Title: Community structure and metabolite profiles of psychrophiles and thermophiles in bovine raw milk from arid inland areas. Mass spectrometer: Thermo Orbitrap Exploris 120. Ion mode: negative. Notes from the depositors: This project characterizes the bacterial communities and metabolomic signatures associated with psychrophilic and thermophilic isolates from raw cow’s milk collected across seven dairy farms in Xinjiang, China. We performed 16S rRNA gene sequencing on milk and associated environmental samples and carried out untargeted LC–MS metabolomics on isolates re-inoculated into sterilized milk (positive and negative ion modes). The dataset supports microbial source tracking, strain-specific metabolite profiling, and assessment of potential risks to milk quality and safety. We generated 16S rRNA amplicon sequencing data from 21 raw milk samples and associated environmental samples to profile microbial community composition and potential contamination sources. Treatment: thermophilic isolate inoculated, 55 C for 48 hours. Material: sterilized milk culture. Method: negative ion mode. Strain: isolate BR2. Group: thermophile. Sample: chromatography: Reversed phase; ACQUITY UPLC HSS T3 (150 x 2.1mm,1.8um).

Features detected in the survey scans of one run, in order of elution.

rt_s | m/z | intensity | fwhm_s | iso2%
47 | 218.8772 | 4.6e4 | 2 | -
47 | 753.2314 | 4.6e4 | 1 | -
47 | 783.1529 | 4.4e4 | 2 | -
47 | 257.8202 | 1.8e5 | 3 | -
47 | 656.2111 | 6.1e4 | 3 | -
47 | 615.1474 | 4.2e4 | 1 | -
48 | 462.1558 | 9.7e4 | 3 | -
48 | 259.8168 | 7.6e4 | 1 | -
48 | 342.9123 | 5.1e4 | 1 | -
48 | 477.0121 | 5.0e4 | 1 | -
48 | 543.1426 | 1.4e5 | 4 | -
48 | 415.1467 | 1.1e5 | 3 | -
48 | 307.0622 | 6.1e4 | 2 | -
48 | 473.1525 | 4.9e4 | 1 | -
48 | 305.0654 | 1.2e5 | 4 | -
48 | 221.0671 | 1.2e5 | 3 | -
48 | 329.1100 | 1.2e5 | 3 | -
48 | 509.1295 | 9.9e4 | 3 | -
48 | 499.0817 | 8.4e4 | 1 | -
48 | 379.0714 | 8.2e4 | 3 | -
48 | 277.0517 | 7.7e4 | 2 | -
48 | 378.1061 | 7.2e4 | 2 | -
48 | 343.8927 | 7.1e4 | 2 | -
48 | 244.0568 | 6.9e4 | 3 | -
48 | 381.1036 | 6.2e4 | 2 | -
48 | 181.0723 | 4.6e4 | 4 | -
49 | 311.0993 | 1.7e5 | 4 | -
49 | 319.0809 | 1.7e5 | 2 | -
49 | 305.9189 | 1.2e5 | 2 | -
49 | 197.0672 | 1.1e5 | 2 | -
49 | 283.1043 | 8.6e4 | 2 | -
49 | 171.1032 | 4.0e4 | 4 | -
49 | 371.1204 | 1.8e5 | 3 | -
49 | 359.1204 | 1.6e5 | 3 | -
49 | 306.9693 | 1.2e5 | 1 | -
49 | 486.0016 | 1.2e5 | 2 | -
49 | 489.0027 | 1.0e5 | 2 | -
49 | 217.0166 | 8.4e4 | 2 | -
49 | 485.0001 | 1.6e5 | 1 | -
49 | 519.1581 | 1.5e5 | 3 | -
49 | 125.0248 | 1.4e5 | 3 | -
49 | 481.0015 | 1.4e5 | 1 | -
49 | 484.0008 | 1.3e5 | 2 | -
49 | 151.0617 | 1.2e5 | 3 | -
49 | 117.9291 | 1.2e5 | 1 | -
49 | 145.0511 | 8.5e4 | 3 | -
49 | 363.0881 | 6.3e4 | 2 | -
49 | 117.0562 | 1.6e5 | 2 | -
49 | 283.0792 | 1.5e5 | 2 | -
49 | 171.0667 | 1.3e5 | 3 | -
49 | 195.0516 | 1.3e5 | 3 | -
49 | 376.1108 | 1.1e5 | 3 | -
49 | 233.0253 | 7.2e4 | 3 | -
49 | 313.0938 | 6.1e4 | 2 | -
49 | 281.0888 | 5.3e4 | 3 | -
50 | 162.0494 | 1.7e5 | 4 | -
50 | 187.0617 | 9.0e4 | 3 | -
50 | 283.0306 | 8.6e4 | 2 | -
50 | 709.2243 | 7.2e4 | 1 | -
50 | 323.1357 | 6.2e4 | 2 | -
50 | 333.0969 | 1.4e5 | 2 | -
50 | 209.0673 | 1.2e5 | 3 | -
50 | 685.1450 | 8.4e4 | 3 | -
50 | 546.1742 | 7.4e4 | 1 | -
50 | 344.0842 | 7.1e4 | 1 | -
50 | 319.0623 | 6.4e4 | 3 | -
50 | 137.0249 | 6.3e4 | 3 | -
50 | 147.0668 | 1.3e5 | 2 | -
50 | 409.0974 | 1.2e5 | 2 | -
50 | 325.0939 | 1.2e5 | 2 | -
50 | 327.0944 | 1.2e5 | 3 | -
50 | 401.0770 | 1.1e5 | 1 | -
50 | 397.1167 | 1.1e5 | 2 | -
50 | 528.1628 | 1.1e5 | 1 | -
50 | 402.1183 | 1.0e5 | 2 | -
50 | 343.1258 | 8.4e4 | 2 | -
50 | 383.0660 | 7.9e4 | 1 | -
50 | 847.1970 | 7.8e4 | 2 | -
50 | 311.0815 | 7.0e4 | 1 | -
50 | 338.1150 | 6.2e4 | 1 | -
50 | 327.1091 | 5.0e4 | 1 | -
50 | 753.1317 | 4.3e4 | 1 | -
51 | 523.0912 | 1.6e5 | 2 | -
51 | 336.0995 | 1.3e5 | 1 | -
51 | 307.0852 | 8.7e4 | 1 | -
51 | 941.2627 | 7.7e4 | 2 | -
51 | 259.0601 | 4.9e4 | 2 | -
51 | 591.0788 | 4.2e4 | 2 | -
51 | 499.1489 | 4.0e4 | 1 | -
51 | 733.2046 | 3.8e4 | 2 | -
51 | 408.1332 | 3.0e4 | 1 | -
51 | 122.0252 | 1.8e5 | 2 | -
51 | 365.0907 | 1.7e5 | 1 | -
51 | 117.0198 | 7.6e4 | 4 | -
51 | 370.0426 | 6.9e4 | 2 | -
51 | 277.0744 | 6.7e4 | 2 | -
51 | 205.0531 | 4.4e4 | 1 | -
51 | 190.9658 | 3.7e4 | 1 | -
51 | 123.0092 | 2.2e4 | 2 | -
51 | 218.1040 | 1.6e5 | 1 | -
